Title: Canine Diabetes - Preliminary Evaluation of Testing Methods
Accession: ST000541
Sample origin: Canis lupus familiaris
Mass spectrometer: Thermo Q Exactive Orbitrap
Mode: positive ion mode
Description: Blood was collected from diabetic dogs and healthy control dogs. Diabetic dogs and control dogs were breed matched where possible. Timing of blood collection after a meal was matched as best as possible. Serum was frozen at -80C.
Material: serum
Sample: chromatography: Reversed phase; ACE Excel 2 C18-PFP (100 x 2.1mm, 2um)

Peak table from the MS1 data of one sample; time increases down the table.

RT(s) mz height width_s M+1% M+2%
327 142.9613 8.4e4 3 - -
329 126.0272 9.3e4 48 - -
330 112.0505 9.0e4 8 - -
331 258.1078 9.6e4 7 - -
331 142.9609 8.4e4 10 - -
333 79.5195 1.5e5 155 - -
335 128.0191 5.1e5 279 - -
338 130.0497 6.1e5 9 5 -
338 151.0298 3.1e5 8 15 -
338 244.0607 3.0e5 8 10 -
338 88.0392 1.2e5 12 - -
338 159.0160 9.6e4 8 - -
339 160.0350 3.6e5 8 10 -
339 148.5271 1.5e5 9 - -
340 152.0703 4.5e5 7 8 -
341 290.0852 5.9e5 7 12 -
341 136.0612 4.0e5 7 5 -
344 88.5208 1.0e5 89 - -
345 117.5360 1.5e5 7 - -
345 142.9618 9.1e4 30 - -
346 199.1073 2.4e5 6 10 -
346 129.0440 2.0e5 7 - -
346 120.0387 1.8e5 6 - -
346 108.5307 8.2e4 6 - -
346 226.1544 2.1e5 5 13 -
346 195.9679 8.5e4 73 - -
347 167.9768 1.1e5 220 - -
349 122.0191 5.7e5 223 - -
349 148.0182 2.0e5 238 - -
350 134.0446 9.8e4 37 - -
351 120.0235 4.0e5 238 4 -
352 130.0497 6.7e5 6 5 -
352 150.0139 6.0e5 92 - -
352 151.0299 5.9e5 4 11 -
352 160.0351 5.3e5 6 12 -
352 244.0608 4.2e5 5 9 -
352 148.5272 1.6e5 6 - -
352 159.0160 1.3e5 5 - -
352 130.0078 3.0e5 90 - -
352 180.9894 1.8e5 70 - -
352 183.9883 1.6e5 65 - -
353 137.0456 2.0e5 5 - -
353 247.1283 2.0e5 5 - -
354 211.0021 8.9e4 37 - -
355 431.3866 7.2e5 6 27 33
355 157.1697 6.5e5 6 10 -
355 140.1431 2.8e5 6 8 -
355 128.6409 1.8e5 6 - -
355 256.2739 1.5e5 6 - -
355 227.1880 1.2e5 6 - -
355 85.0885 1.1e5 6 - -
355 120.1276 1.1e5 5 - -
355 141.6486 9.1e4 3 - -
355 205.2165 8.2e4 6 - -
356 176.0130 1.1e5 74 - -
357 129.0440 3.4e5 6 - -
357 171.1124 2.3e5 3 - -
358 131.0326 1.4e5 6 - -
358 227.1384 1.1e5 6 - -
358 137.9868 1.1e5 304 - -
358 120.0386 1.0e5 6 - -
359 230.1389 1.0e5 5 - -
360 158.0026 5.9e5 92 6 -
360 189.1229 1.8e5 4 - -
360 131.9740 1.3e5 252 - -
360 257.1125 1.2e5 3 - -
360 149.0708 1.9e5 4 - -
360 165.0656 1.6e5 4 - -
360 148.0628 9.4e4 4 - -
363 146.1504 1.6e5 5 - -
365 89.5066 2.4e5 12 - -
365 215.1385 1.1e5 6 - -
365 198.0870 9.0e4 5 - -
366 174.5341 8.5e5 4 - -
366 140.0815 6.4e5 4 - -
366 138.0427 6.1e5 3 - -
366 163.0261 5.3e5 3 - -
366 332.2484 3.4e5 3 34 -
366 353.0395 2.9e5 4 - -
366 408.1473 2.6e5 3 - -
366 133.0493 2.4e5 4 - -
366 314.1449 2.3e5 3 - -
366 154.0207 2.0e5 4 - -
366 307.0429 1.9e5 4 - -
366 101.5276 1.9e5 86 - -
366 195.0472 1.7e5 3 - -
366 257.0454 1.5e5 3 - -
366 271.1032 9.3e4 3 - -
367 100.0327 5.2e5 114 - -
367 328.1242 2.4e5 3 - -
367 248.1486 1.5e5 2 - -
367 124.0755 1.1e5 5 - -
367 135.1014 9.2e4 5 - -
367 116.5463 8.3e4 4 - -
367 108.5364 8.3e4 6 - -
368 157.0832 5.4e5 4 6 -
368 238.1543 2.2e5 3 - -
368 99.0139 2.0e5 18 - -
368 256.0970 2.0e5 3 - -
368 119.5811 1.4e5 3 - -
368 210.0790 1.2e5 6 - -
369 82.5371 7.1e5 29 - -
369 199.1073 2.2e5 3 - -
369 200.1153 2.0e5 3 - -
370 91.5237 1.4e5 39 - -
371 153.0656 2.2e5 5 - -
371 230.1386 2.0e5 4 - -
371 199.9962 1.1e5 70 - -
371 125.0709 9.8e4 5 - -
371 239.1019 8.9e4 3 - -
372 122.5470 2.4e5 7 - -
372 171.1121 1.9e5 5 - -
372 119.0009 1.3e5 39 - -
372 201.1230 1.1e5 4 - -
372 241.1540 8.7e5 5 12 -
372 172.9561 1.8e5 113 - -
372 279.1001 1.8e5 3 - -
372 125.0595 1.8e5 4 - -
372 217.1905 1.7e5 3 - -
372 143.0701 1.1e5 5 - -
372 174.1484 1.1e5 4 - -
372 129.5361 8.3e4 3 - -
373 89.5066 4.1e5 8 - -
373 146.1172 1.6e5 3 - -
373 183.0619 1.6e5 3 - -
373 108.0808 1.2e5 6 - -
373 102.0130 1.0e5 47 - -
373 218.9837 8.2e4 17 - -
373 141.0709 8.2e4 5 - -
374 156.1376 4.9e5 4 - -
374 151.0348 2.7e5 260 - -
374 129.0657 1.0e5 71 - -
375 158.0267 2.7e5 4 - -
375 190.0855 1.8e5 4 - -
375 121.0771 1.8e5 4 - -
375 369.1106 1.6e5 3 - -
375 108.5364 1.4e5 6 - -
375 155.0797 1.3e5 3 - -
375 125.0974 1.3e5 4 - -
375 100.5292 1.1e5 7 - -
375 121.0649 1.1e5 3 - -
375 171.1023 1.0e6 4 - -
375 107.0488 7.8e5 4 - -
375 250.0379 7.5e5 4 10 -
375 77.0382 5.6e5 3 - -
375 91.0534 5.3e5 4 - -
375 210.0506 2.8e5 4 - -
375 79.0539 2.8e5 4 - -
375 104.0616 2.5e5 4 - -
375 228.1707 2.5e5 2 - -
375 148.0755 1.4e5 4 - -
375 118.0649 1.2e5 4 - -
375 109.0743 1.2e5 4 - -
375 173.1026 8.6e4 5 - -
376 102.1276 6.6e5 11 - -
376 90.0551 3.9e5 57 - -
376 84.9595 3.5e5 88 - -
376 166.3088 2.0e5 4 - -
376 90.5067 1.1e5 6 - -
376 266.0103 1.1e5 5 - -
376 156.9657 9.3e4 103 - -
377 132.0034 3.1e5 119 - -
377 191.1381 1.0e5 2 - -
378 118.1225 4.8e5 5 6 -
378 129.5178 1.3e5 3 - -
378 143.0337 9.4e4 3 - -
378 132.0204 3.9e5 3 - -
378 120.5124 3.0e5 3 - -
378 125.0233 3.0e5 4 - -
378 341.0105 1.6e5 7 - -
378 83.5358 1.1e5 81 - -
378 299.9837 9.2e4 5 - -
378 325.0889 8.5e4 3 - -
379 271.0918 4.1e5 3 - -
379 158.1173 8.9e4 3 - -
381 169.0968 1.0e6 3 - -
381 257.0989 3.1e5 3 - -
381 141.0534 3.1e5 4 - -
381 186.9559 3.0e5 114 - -
381 302.0975 2.2e5 3 - -
381 141.0423 1.5e5 2 - -
382 395.1528 3.0e5 4 - -
382 176.9715 1.8e5 251 - -
382 186.0505 1.8e5 3 - -
382 294.0479 8.1e4 3 - -
383 328.1382 3.8e5 4 17 -
383 167.0560 2.8e5 3 - -
383 161.0918 1.2e5 4 - -
383 211.1072 3.0e5 3 - -
383 195.0648 2.5e5 3 - -
385 222.0790 1.2e5 3 - -
387 123.0803 3.2e5 10 - -
387 185.6264 2.9e5 6 19 -
387 117.0908 1.1e5 7 - -
387 219.1333 9.8e4 4 - -
388 99.0138 3.0e5 20 - -
389 180.1015 4.6e5 3 - -
389 163.0863 2.5e5 4 - -
389 116.5464 1.3e5 7 - -
389 190.9926 1.0e5 94 - -
